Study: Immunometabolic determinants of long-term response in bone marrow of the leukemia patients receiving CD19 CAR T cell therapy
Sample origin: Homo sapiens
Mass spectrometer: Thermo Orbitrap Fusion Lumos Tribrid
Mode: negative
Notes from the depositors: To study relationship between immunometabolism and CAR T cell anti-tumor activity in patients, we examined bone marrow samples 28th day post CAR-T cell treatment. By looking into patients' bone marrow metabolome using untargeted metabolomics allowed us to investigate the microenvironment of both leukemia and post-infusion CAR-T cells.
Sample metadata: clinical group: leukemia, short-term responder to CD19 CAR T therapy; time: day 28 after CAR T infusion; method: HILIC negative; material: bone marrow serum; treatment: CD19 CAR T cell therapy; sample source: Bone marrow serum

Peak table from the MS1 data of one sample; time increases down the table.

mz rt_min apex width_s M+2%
221.031 5.81 8.2e4 5 -
138.031 5.81 7.8e4 29 -
320.133 5.81 7.3e4 3 -
223.064 5.81 7.2e4 4 -
266.161 5.82 2.8e5 4 -
86.025 5.82 8.3e4 5 -
268.104 5.82 7.3e4 4 -
188.035 5.83 2.1e5 3 -
190.054 5.83 2.1e5 4 -
465.250 5.83 1.4e5 2 -
234.976 5.83 1.1e5 11 -
287.612 5.83 1.0e5 3 -
294.156 5.83 9.1e4 4 -
119.017 5.84 7.0e5 11 -
185.043 5.84 6.0e5 16 -
196.994 5.84 2.1e5 6 -
154.947 5.84 1.2e5 7 -
172.958 5.85 3.6e5 8 -
166.018 5.85 2.3e5 11 -
444.276 5.85 6.9e4 4 -
208.935 5.86 4.4e5 2 -
146.966 5.86 1.9e5 3 -
210.931 5.86 1.8e5 2 -
160.999 5.86 1.6e5 2 -
185.963 5.86 1.3e5 3 -
117.929 5.87 3.7e5 4 -
159.939 5.87 2.3e5 8 -
114.934 5.87 1.6e5 4 -
239.009 5.87 1.6e5 3 -
320.127 5.87 7.8e4 2 -
194.906 5.87 4.0e5 3 -
119.947 5.87 1.9e5 3 -
236.953 5.87 1.6e5 2 -
115.004 5.87 1.1e5 8 -
118.927 5.87 8.0e4 5 -
238.913 5.87 7.8e4 3 -
216.854 5.87 7.3e4 2 -
124.991 5.88 1.3e6 4 4
176.039 5.88 8.2e5 2 -
263.950 5.88 7.6e5 3 35
132.900 5.88 7.4e5 4 -
153.869 5.88 6.0e5 4 -
488.193 5.88 5.0e5 2 -
213.017 5.88 4.3e5 4 -
155.866 5.88 3.5e5 4 -
226.996 5.88 3.5e5 4 25
557.123 5.88 3.3e5 2 34
227.044 5.88 2.4e5 3 -
191.020 5.88 2.4e5 5 -
162.843 5.88 2.1e5 3 -
137.987 5.88 2.0e5 4 -
173.004 5.88 1.9e5 5 -
201.802 5.88 1.9e5 3 -
170.833 5.88 1.8e5 3 -
164.839 5.88 1.8e5 3 -
157.037 5.88 1.7e5 5 -
241.903 5.88 1.7e5 4 -
163.040 5.88 1.7e5 3 -
223.029 5.88 1.6e5 3 -
199.038 5.88 1.5e5 3 -
169.834 5.88 1.4e5 5 -
215.014 5.88 1.4e5 4 -
138.890 5.88 1.4e5 4 -
225.026 5.88 1.4e5 3 -
168.836 5.88 1.2e5 3 -
329.153 5.88 1.2e5 3 -
195.045 5.88 1.2e5 3 -
192.030 5.88 1.1e5 6 -
174.046 5.88 1.1e5 3 -
200.033 5.88 1.1e5 3 -
371.105 5.88 9.9e4 3 -
211.001 5.88 9.5e4 3 -
166.835 5.88 9.3e4 3 -
150.887 5.88 9.2e4 2 -
152.884 5.88 8.8e4 2 -
229.041 5.88 8.7e4 3 -
193.815 5.88 8.6e4 2 -
229.048 5.88 8.4e4 3 -
172.831 5.88 8.3e4 3 -
171.832 5.88 8.0e4 4 -
215.033 5.88 8.0e4 3 -
201.026 5.88 7.6e4 4 -
175.001 5.88 7.4e4 5 -
225.052 5.88 7.2e4 4 -
154.869 5.88 6.9e4 3 -
94.925 5.89 1.0e6 3 -
465.250 5.89 3.6e5 2 -
144.870 5.89 3.4e5 3 -
146.867 5.89 3.4e5 3 -
128.999 5.89 2.8e5 4 -
160.936 5.89 2.7e5 5 -
239.906 5.89 2.5e5 4 -
279.099 5.89 2.2e5 2 -
130.996 5.89 1.7e5 4 -
96.922 5.89 1.6e5 3 -
167.837 5.89 1.3e5 5 -
108.902 5.89 1.1e5 3 -
148.864 5.89 1.1e5 3 -
110.899 5.89 7.8e4 3 -
220.971 5.89 7.3e4 3 -
